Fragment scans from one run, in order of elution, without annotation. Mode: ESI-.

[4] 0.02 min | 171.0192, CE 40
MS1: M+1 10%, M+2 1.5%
171.0192 100
149.1799 1
142.9917 3
130.9940 2
125.8911 3
120.9891 1
104.9946 5
92.9944 4
82.9923 1
75.8807 1
74.0612 1
61.9867 1

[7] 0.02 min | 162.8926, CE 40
162.8926 100
145.8894 6
142.9917 2
142.9245 1
135.0441 1
119.0492 1
119.0130 1
118.9912 2
118.9228 1
116.9268 1
116.9195 3
92.9943 5
91.0176 1
70.0974 1

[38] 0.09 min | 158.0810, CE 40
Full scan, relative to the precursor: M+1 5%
158.0812 9
141.8892 5
140.0705 5
116.9273 4
116.0705 21
115.9194 100
114.0910 6
100.9321 3
99.9242 4
98.0596 4
58.0283 20

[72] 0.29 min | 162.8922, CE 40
162.8926 100
145.8895 6
142.9916 3
121.0399 1
118.9915 1
118.9226 1
117.9367 1
116.9197 4
92.9944 4
91.0174 1
70.0980 1
68.9054 1

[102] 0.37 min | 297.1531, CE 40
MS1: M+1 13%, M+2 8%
297.1529 100
276.9907 2
256.9837 3
248.9979 2
228.9904 2
216.0099 2
197.0267 5
184.0193 3
183.0114 50

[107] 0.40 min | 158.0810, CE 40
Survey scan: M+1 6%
158.0813 11
142.8902 4
141.8890 5
140.0705 6
116.9273 4
116.0704 26
115.9194 100
114.0909 7
99.9242 4
98.0597 4
58.0284 22

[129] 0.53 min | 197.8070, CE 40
197.8074 50
162.8381 100
160.8413 37

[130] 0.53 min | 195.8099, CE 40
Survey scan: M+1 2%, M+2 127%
195.8104 35
160.8412 100

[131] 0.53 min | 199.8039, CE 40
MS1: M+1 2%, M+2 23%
199.8044 71
164.8352 92
162.8382 100

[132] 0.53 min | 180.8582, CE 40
180.9893 1
180.8582 100

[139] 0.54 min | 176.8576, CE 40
160.8915 47
159.8840 93
156.9901 16
149.1833 15
149.0245 17
133.0286 16
121.0281 17
115.9198 16
113.0011 15
92.9942 100
51.9833 13

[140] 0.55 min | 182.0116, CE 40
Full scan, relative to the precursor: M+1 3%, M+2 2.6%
182.0120 30
149.9856 81
138.0176 4
124.0061 100
106.9795 4
79.9558 39

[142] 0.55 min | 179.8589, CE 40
135.0551 21
112.0503 100
97.0265 17
69.9217 14

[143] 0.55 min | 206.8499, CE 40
187.0004 3
164.8946 100
148.8997 6
143.0488 4
138.9996 6
116.9945 5
92.9943 5
80.9637 7

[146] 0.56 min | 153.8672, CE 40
121.8959 74
97.0608 31
69.5568 100
56.6341 34
54.6690 34
52.6832 32
50.0636 32

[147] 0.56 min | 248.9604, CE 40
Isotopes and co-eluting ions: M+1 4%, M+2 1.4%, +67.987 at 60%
112.9843 100

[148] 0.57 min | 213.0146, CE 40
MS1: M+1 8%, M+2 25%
213.0150 46
197.9912 100
145.0607 21
127.0499 5
80.0128 3

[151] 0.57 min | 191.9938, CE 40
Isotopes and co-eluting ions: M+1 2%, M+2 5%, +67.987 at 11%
124.0061 100
79.9558 17

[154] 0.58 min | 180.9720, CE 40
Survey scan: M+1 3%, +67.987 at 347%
166.0263 4
164.8945 9
163.8868 15
153.0180 5
138.9864 5
136.9823 6
135.0075 11
125.0230 7
120.9756 4
112.9843 100
107.0124 3
92.9924 4
84.9894 3
79.0176 4

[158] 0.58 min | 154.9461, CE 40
154.9464 100
139.8914 3
122.8935 4
85.0277 2
70.0153 2

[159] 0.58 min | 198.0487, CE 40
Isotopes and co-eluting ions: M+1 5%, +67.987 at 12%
156.8937 17
130.0609 15
99.9243 13
97.9296 6
88.0389 100
61.9868 3

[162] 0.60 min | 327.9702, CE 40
317.1532 69
309.1994 74
142.9231 100

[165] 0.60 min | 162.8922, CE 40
162.8925 100
145.8895 7
131.0123 3
118.9249 1
116.9195 1
92.9944 1
58.9931 6

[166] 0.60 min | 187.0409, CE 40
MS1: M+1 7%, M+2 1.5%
187.0412 67
159.8929 34
158.9188 5
158.8921 100
143.8978 33
142.9235 3
142.8971 100
126.9284 4
125.0960 14
115.0195 61
99.9244 3

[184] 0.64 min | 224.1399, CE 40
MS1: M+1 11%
224.1403 100
192.8899 8
182.1178 6
181.1339 11
181.1060 4
164.8949 41
163.8864 19
162.8931 3
148.8996 30
146.8968 4
126.8462 3
99.9246 4
73.9400 3
56.9381 3

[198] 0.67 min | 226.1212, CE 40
183.1214 100
182.1178 14
85.0027 6
69.0662 5

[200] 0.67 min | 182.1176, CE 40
171.9668 37
165.0653 38
148.1351 46
99.9243 100
97.9300 89
90.9324 60
61.9869 96
60.8927 42

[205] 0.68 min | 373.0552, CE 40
357.0156 63
315.0492 71
255.0656 30
253.0500 27
225.1248 78
225.0076 37
208.9762 31
142.9381 24
141.9307 100
131.9225 41
118.9229 38
115.9273 41
115.9196 25
87.9322 35

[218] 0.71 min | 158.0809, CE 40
158.0813 6
141.8893 5
130.9825 28
116.9273 4
116.0703 14
115.9194 100
114.0910 3
102.9873 30
58.0283 11

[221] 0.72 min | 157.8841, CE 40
157.8843 100
141.8892 10
140.0705 9
125.9321 5
116.0704 39
115.9194 2
114.0910 10
113.9247 4
112.0756 3
99.9242 3
98.0596 5
69.0866 2
69.0834 2
58.0283 31

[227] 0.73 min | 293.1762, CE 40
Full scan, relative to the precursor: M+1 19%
293.1762 7
236.1056 74
221.1545 100
220.1469 57
205.1229 9
192.1149 8
177.0912 6
71.0123 7

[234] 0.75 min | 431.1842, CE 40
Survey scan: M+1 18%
431.1839 81
385.1811 99
355.1694 100
265.1647 15
205.1592 54
196.1182 16
194.2286 17
148.9995 30
91.9803 14
78.9574 51

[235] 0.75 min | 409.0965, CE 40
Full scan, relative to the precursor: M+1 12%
409.0977 37
377.1070 45
359.0966 32
347.0980 5
315.1071 9
257.1550 17
231.1754 85
229.1593 5
188.9496 5
156.9591 8
116.9272 24
115.9193 100
99.9244 83
68.8786 10

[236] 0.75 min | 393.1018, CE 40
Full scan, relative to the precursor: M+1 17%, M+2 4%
393.1030 45
320.0744 4
171.9460 22
116.9272 25
115.9195 14
99.9244 100

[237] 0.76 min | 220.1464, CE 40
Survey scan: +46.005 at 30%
220.1467 100
215.8456 2
205.1228 29
188.8871 2
187.8881 4
173.8816 3
160.8915 8
159.8934 20
158.8853 9
148.0520 10
144.8967 6
143.8977 16
127.8880 3
61.9867 2

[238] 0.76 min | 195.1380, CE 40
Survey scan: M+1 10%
195.1384 100
179.1068 6
174.9991 2
167.1425 8
166.9602 3
162.8924 7
154.9920 3
148.8993 2
148.8593 3
130.9915 11
111.0800 3
109.0645 4
92.9275 3
61.9869 11

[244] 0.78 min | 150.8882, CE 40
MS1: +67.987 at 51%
150.8884 16
118.8984 100
115.9196 4

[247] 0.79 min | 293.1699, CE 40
236.1056 77
221.1545 100
220.1467 49
205.1229 8
192.1151 7
177.0911 6
71.0123 7

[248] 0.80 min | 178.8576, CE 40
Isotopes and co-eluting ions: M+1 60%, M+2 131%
178.8578 100
162.8925 23
161.8847 44
159.0051 2
146.9353 3
134.9868 13
130.9919 2
123.9690 1
121.9826 2
121.0280 2
116.9194 5
92.9942 5
90.9968 7
62.9968 1

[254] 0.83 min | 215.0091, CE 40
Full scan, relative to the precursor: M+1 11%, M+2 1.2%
215.0096 100
197.8564 2
194.9872 1
182.8588 15
179.8816 1
177.8802 1
172.0027 1
171.0191 4
166.9916 1
144.0080 15
128.9946 1
116.9269 1

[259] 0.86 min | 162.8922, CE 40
162.8925 100
145.8896 6
142.9915 2
142.9237 3
119.0488 1
118.9910 1
118.9229 3
116.9270 1
116.9195 3
92.9942 5
91.0173 1

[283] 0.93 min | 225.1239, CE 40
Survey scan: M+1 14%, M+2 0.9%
225.1244 100
204.9895 5
192.8898 5
182.1179 35
176.9955 1
164.8946 21
163.8869 9
148.8994 15
144.8705 1
111.0052 1
92.9942 2
85.0027 2
62.0858 1
61.9867 2

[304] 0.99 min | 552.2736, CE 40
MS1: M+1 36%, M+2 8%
327.2339 100
283.2437 43
242.0437 23
229.1958 6
196.0374 5
152.9942 5
140.0108 23
78.9576 41
59.0124 8

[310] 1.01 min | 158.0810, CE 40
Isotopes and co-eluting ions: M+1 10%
158.0813 11
141.8891 4
140.0704 5
130.9825 7
116.9271 3
116.0703 22
115.9194 100
114.0911 5
102.9871 6
99.9246 4
98.0597 3
58.0283 20

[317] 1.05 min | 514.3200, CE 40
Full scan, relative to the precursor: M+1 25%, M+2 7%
514.3251 17
441.9302 4
366.3786 4
281.2488 100
250.0775 3
213.8162 3
152.9944 6
83.1167 3
78.9577 6
76.0572 3

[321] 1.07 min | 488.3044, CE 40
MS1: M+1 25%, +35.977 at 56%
488.3055 47
435.7130 5
255.2334 100
220.1078 6
205.0557 5
158.0259 9
152.9951 15
78.9576 14

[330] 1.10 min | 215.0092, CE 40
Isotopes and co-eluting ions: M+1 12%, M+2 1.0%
215.0096 100
197.8554 2
195.0065 1
194.9870 1
182.8590 17
172.0027 1
171.0192 3
166.9918 1
144.0080 15
128.9942 1
120.9208 1
116.9945 1
116.9270 1
92.9945 1

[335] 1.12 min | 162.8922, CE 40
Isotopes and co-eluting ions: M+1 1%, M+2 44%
162.8926 100
145.8895 7
142.9919 2
142.9242 2
119.0493 1
118.9914 2
118.9228 3
116.9273 2
116.9195 4
92.9943 6
91.0175 1
68.9943 1

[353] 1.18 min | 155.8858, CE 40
155.8860 100
139.8909 10
113.9249 2
84.0439 3
58.0283 3

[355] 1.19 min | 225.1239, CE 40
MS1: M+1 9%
225.1245 100
204.9892 11
192.8896 10
182.1179 36
164.9948 3
164.8946 41
163.8864 20
148.8995 36
128.9947 3
99.9241 3
92.9939 3
68.9941 3
63.0485 3
61.9866 4

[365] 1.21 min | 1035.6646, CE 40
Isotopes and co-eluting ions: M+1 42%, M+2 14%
540.3311 5
480.3096 100
255.2331 89
224.0691 8
78.9575 14

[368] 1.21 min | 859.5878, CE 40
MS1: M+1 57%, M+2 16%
158.9746 33
116.9277 4
115.9194 100

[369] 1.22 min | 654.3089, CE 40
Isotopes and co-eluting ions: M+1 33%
158.9748 33
130.9823 5
115.9194 100

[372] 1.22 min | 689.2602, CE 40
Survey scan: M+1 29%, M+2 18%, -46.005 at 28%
583.2351 27
539.2418 20
422.8126 17
402.6795 16
250.2793 15
193.9266 30
192.9265 17
149.9359 71
147.9200 21
146.9222 27
91.9298 76
90.9322 100
90.9222 21
78.9573 41

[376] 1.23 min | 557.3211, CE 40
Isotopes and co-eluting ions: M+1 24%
61.9868 100

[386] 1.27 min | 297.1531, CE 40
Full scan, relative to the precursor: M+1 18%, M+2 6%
297.1528 100
276.9915 2
264.9549 2
256.9837 4
236.9980 2
228.9890 4
216.0097 2
197.0265 4
184.0188 3
183.0114 54
170.0024 2
68.9941 2

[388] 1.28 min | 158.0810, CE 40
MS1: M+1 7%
158.0812 8
141.8892 4
140.0708 4
116.9272 4
116.0704 22
115.9194 100
114.0911 6
99.9243 3
98.0597 3
58.0283 18

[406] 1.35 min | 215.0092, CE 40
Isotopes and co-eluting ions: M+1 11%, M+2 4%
215.0097 100
197.8564 3
195.0042 1
194.9863 2
182.8585 16
175.0005 1
172.0031 1
171.0189 2
166.9917 1
144.0081 14
116.9943 1
116.9270 1
114.9324 1
68.8920 2

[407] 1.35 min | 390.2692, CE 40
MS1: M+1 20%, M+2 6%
390.2699 100
349.3105 2
190.0933 2
171.1206 2
132.1033 2
124.0063 3
110.0211 2
106.9794 9
82.1175 2
80.9635 7
79.9559 26
75.0632 2
66.0220 2
60.0443 2

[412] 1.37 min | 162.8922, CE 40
162.8925 100
145.8895 6
142.9919 3
142.9244 2
139.8578 1
118.9913 1
118.9229 4
116.9272 1
116.9196 3
92.9942 6
91.0175 1

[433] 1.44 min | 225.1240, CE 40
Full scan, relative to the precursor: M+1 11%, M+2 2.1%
225.1245 100
204.9897 14
192.8900 15
182.1184 38
176.9948 5
164.8945 70
163.8867 22
148.8995 57
147.8917 5
128.9947 5
92.9942 6
87.0782 4
78.9678 4
61.9869 13

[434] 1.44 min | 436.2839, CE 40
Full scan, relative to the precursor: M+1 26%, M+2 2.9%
436.2837 97
239.2384 29
196.0375 23
152.9948 4
140.0107 25
78.9575 100

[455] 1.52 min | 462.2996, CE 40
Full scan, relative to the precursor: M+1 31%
462.2991 74
265.2545 8
196.0376 22
140.0107 17
121.9993 4
78.9575 100

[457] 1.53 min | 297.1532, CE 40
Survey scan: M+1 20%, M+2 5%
297.1527 100
256.9838 3
228.9892 4
216.9928 2
216.0109 2
197.0263 4
184.0189 3
183.0114 50
170.0032 2
79.9556 2

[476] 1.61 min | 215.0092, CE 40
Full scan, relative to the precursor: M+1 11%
215.0097 100
197.8561 4
194.9868 2
182.8595 20
175.0008 1
172.0031 1
171.0193 3
166.9913 2
144.0079 14
128.9949 2
116.9941 1
116.9274 1
114.9333 1
71.1024 1

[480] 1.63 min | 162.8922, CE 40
162.8925 100
145.8895 6
142.9918 3
142.9236 1
119.0625 1
118.9916 2
118.9230 2
116.9273 1
116.9196 4
114.9988 1
92.9943 5
91.0173 1
68.9941 1

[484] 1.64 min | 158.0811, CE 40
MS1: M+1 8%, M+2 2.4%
158.0812 12
141.8892 5
140.0701 6
116.9274 3
116.0704 26
115.9194 100
114.0910 5
99.9248 5
98.0598 5
58.0283 25

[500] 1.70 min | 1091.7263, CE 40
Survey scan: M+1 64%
568.3591 6
508.3405 100
283.2640 82
224.0689 7
152.9948 3
78.9575 16

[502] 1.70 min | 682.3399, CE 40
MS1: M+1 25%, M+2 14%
158.9747 37
115.9194 100

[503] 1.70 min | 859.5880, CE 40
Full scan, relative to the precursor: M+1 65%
158.9746 23
115.9194 100

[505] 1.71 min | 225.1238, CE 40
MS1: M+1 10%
225.1245 100
204.9899 25
192.8899 18
182.1179 33
176.9958 6
164.8945 73
163.8873 29
156.9894 4
148.8995 53
128.9948 7
99.9241 6
92.9940 10
69.9481 7

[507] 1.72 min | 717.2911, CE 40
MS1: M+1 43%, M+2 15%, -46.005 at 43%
315.3610 19
250.7800 18
193.9255 46
149.9362 82
147.9197 18
146.9217 21
93.9458 29
91.9300 76
90.9320 100
90.9223 23
84.1048 19
78.9575 35
60.9431 15
54.9285 16

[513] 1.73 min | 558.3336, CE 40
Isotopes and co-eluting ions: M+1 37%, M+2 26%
508.3387 63
283.2645 100
137.3347 12
133.4586 11
99.7659 12
78.9571 19
70.5178 13
59.1079 11

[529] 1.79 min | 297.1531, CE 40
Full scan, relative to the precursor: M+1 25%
297.1529 100
276.9892 3
256.9845 4
235.1095 2
228.9903 3
216.0098 3
197.0272 5
184.0198 2
183.0114 55
79.9557 2
70.0150 2
68.9942 2
62.9626 2

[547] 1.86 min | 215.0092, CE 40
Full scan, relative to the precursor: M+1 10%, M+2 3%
215.0097 100
197.8563 3
194.9872 3
182.8590 26
179.8807 1
175.0207 1
172.0031 2
171.0196 3
166.9916 4
144.0080 13
128.9949 2
116.9946 2
116.9272 1

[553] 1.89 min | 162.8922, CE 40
162.8926 100
145.8896 5
142.9918 3
135.0437 1
121.0391 1
119.0490 1
119.0132 1
118.9916 2
118.9231 1
116.9271 1
116.9195 4
92.9943 7
91.0172 1
68.9942 1

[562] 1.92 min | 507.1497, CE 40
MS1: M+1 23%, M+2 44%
475.1603 41
255.2340 16
236.9534 7
236.9308 78
218.9401 6
218.9196 100
188.9084 21
178.8876 15
176.9083 8
162.8925 65
161.8825 17
160.9136 32
146.8974 31
69.9948 7

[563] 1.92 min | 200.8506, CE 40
158.8921 6
99.9244 100

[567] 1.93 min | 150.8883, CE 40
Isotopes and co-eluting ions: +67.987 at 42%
150.8886 16
118.8985 100
115.9194 4

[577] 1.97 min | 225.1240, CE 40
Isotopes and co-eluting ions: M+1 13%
225.1246 100
204.9897 46
192.8896 20
182.1178 38
164.9960 9
164.8946 100
163.8872 48
156.9901 13
148.8997 70
130.9912 9
128.9947 13
111.0049 14
92.9944 15
61.9869 33

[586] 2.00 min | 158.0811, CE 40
158.0811 10
141.8887 4
140.0704 6
116.9274 4
116.0703 24
115.9194 100
114.0912 6
98.0595 3
58.0283 21

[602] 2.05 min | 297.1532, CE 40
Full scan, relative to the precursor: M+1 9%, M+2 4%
297.1530 100
256.9828 2
238.8318 2
228.9885 2
216.0095 2
199.8511 2
197.0266 4
188.9966 1
184.0193 4
183.0113 42
170.0036 2
140.0916 1

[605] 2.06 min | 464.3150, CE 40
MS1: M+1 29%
464.3142 88
403.2631 3
267.2695 20
196.0376 24
152.9949 3
140.0106 26
78.9575 100

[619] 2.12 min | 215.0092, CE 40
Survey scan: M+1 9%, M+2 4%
215.0098 100
208.0604 1
197.8556 5
195.0069 2
194.9869 3
182.8591 28
179.8827 1
171.0194 3
166.9917 3
144.0080 16
128.9944 2
116.9943 3
116.9271 3
114.9326 2

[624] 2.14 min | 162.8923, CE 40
162.8926 100
145.8896 6
142.9915 3
142.9239 2
135.0438 1
119.0121 1
118.9914 2
118.9228 2
116.9270 1
116.9196 3
92.9943 5

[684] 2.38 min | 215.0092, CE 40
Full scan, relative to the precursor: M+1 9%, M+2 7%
215.0097 100
197.8557 4
195.0042 1
194.9868 4
182.8591 28
171.0190 2
166.9914 3
147.0040 1
144.0079 15
128.9945 3
116.9942 2
116.9271 2
114.9326 2
57.9666 1

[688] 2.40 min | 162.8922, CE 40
162.8926 100
145.8896 6
142.9919 2
142.9241 1
135.0443 1
118.9915 2
118.9233 2
116.9269 1
116.9196 4
94.9924 1
92.9942 5
91.0174 1
68.9942 1

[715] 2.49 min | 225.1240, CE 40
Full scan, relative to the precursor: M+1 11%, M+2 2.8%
225.1252 47
204.9901 20
192.8896 20
182.1181 19
176.9958 6
164.9973 4
164.8945 100
163.8869 41
156.9893 7
148.8996 63
128.9955 4
99.9246 6
68.9942 7
61.9868 26

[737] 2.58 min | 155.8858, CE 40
155.8860 100
139.8909 9
85.0282 1
84.0441 2
58.0282 2

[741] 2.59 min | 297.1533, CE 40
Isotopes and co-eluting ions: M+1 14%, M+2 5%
297.1531 100
276.9906 2
256.9841 2
228.9892 2
216.0093 2
199.8508 2
197.0274 5
184.0192 4
183.0113 50
174.9946 2
79.9557 2
68.9939 2

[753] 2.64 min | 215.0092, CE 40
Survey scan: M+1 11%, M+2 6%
215.0098 100
197.8563 6
195.0062 1
194.9873 4
182.8594 30
177.8796 1
172.0027 2
171.0186 2
166.9910 4
144.0080 14
128.9942 3
116.9944 3
116.9272 3
114.9329 2

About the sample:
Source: Mus musculus
Instrument: Thermo Q Exactive Plus Orbitrap
Study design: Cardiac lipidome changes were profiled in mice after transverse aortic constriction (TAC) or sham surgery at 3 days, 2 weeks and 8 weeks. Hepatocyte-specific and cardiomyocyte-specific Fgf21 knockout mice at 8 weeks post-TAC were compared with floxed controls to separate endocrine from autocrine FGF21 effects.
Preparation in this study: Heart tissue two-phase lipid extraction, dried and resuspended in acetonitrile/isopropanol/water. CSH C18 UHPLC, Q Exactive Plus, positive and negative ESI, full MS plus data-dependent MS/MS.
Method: negative ion mode, reversed phase C18
Time: 8 weeks post-surgery
Genotype: Fgf21 floxed control (wild type)
Treatment: transverse aortic constriction
Material: heart
Data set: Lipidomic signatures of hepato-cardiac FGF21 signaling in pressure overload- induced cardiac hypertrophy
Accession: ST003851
